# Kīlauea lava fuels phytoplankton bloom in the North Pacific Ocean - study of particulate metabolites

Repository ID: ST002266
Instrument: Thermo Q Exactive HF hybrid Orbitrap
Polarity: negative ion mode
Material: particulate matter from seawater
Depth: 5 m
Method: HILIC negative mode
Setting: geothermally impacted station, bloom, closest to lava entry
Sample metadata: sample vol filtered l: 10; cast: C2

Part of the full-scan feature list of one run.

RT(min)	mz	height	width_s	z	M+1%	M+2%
12.28	284.2681	1.4e5	26	-	-	-
12.28	60.9667	1.3e5	10	-	-	-
12.31	110.9842	2.2e5	21	-	-	-
12.31	332.8599	1.8e5	14	-	-	-
12.31	61.0040	7.7e4	7	-	-	-
12.31	241.9958	7.0e4	6	-	-	-
12.33	114.9352	3.2e5	15	-	-	-
12.33	267.0726	2.2e5	8	-	-	-
12.33	219.9693	2.0e5	12	-	-	-
12.33	259.9942	1.5e5	7	-	-	-
12.33	330.8619	1.5e5	15	-	-	-
12.33	161.0449	1.4e5	11	-	-	-
12.33	117.9277	6.1e4	19	-	-	-
12.34	203.9916	1.8e5	10	-	-	-
12.34	61.0268	1.6e5	50	-	-	-
12.34	336.8992	1.5e5	6	-	-	-
12.34	320.0116	1.2e5	8	-	-	-
12.34	388.9929	7.5e4	7	-	-	-
12.36	214.0802	1.9e5	59	-	-	-
12.36	371.0268	1.1e5	9	-	-	-
12.36	397.9891	1.0e5	7	-	-	-
12.36	205.9888	8.2e4	12	-	-	-
12.36	61.0093	7.9e4	6	-	-	-
12.36	214.0206	7.1e4	7	-	-	-
12.38	106.0400	3.0e5	5	-	-	-
12.38	183.9704	1.1e5	5	-	-	-
12.38	245.9714	1.1e5	5	-	-	-
12.38	669.0969	1.1e5	6	-	-	-
12.38	327.9974	1.0e5	6	-	-	-
12.38	129.0183	8.6e4	6	-	-	-
12.38	229.9984	6.8e4	9	-	-	-
12.38	111.0189	6.0e4	11	-	-	-
12.39	500.0687	3.4e5	6	1	31	-
12.39	337.0510	2.9e5	9	1	22	-
12.39	516.0467	2.5e5	7	-	-	-
12.39	170.9963	2.2e5	15	-	-	-
12.39	484.0915	1.7e5	6	-	-	-
12.39	538.0285	1.1e5	6	-	-	-
12.39	685.0721	1.1e5	4	-	-	-
12.39	488.1631	1.1e5	8	-	-	-
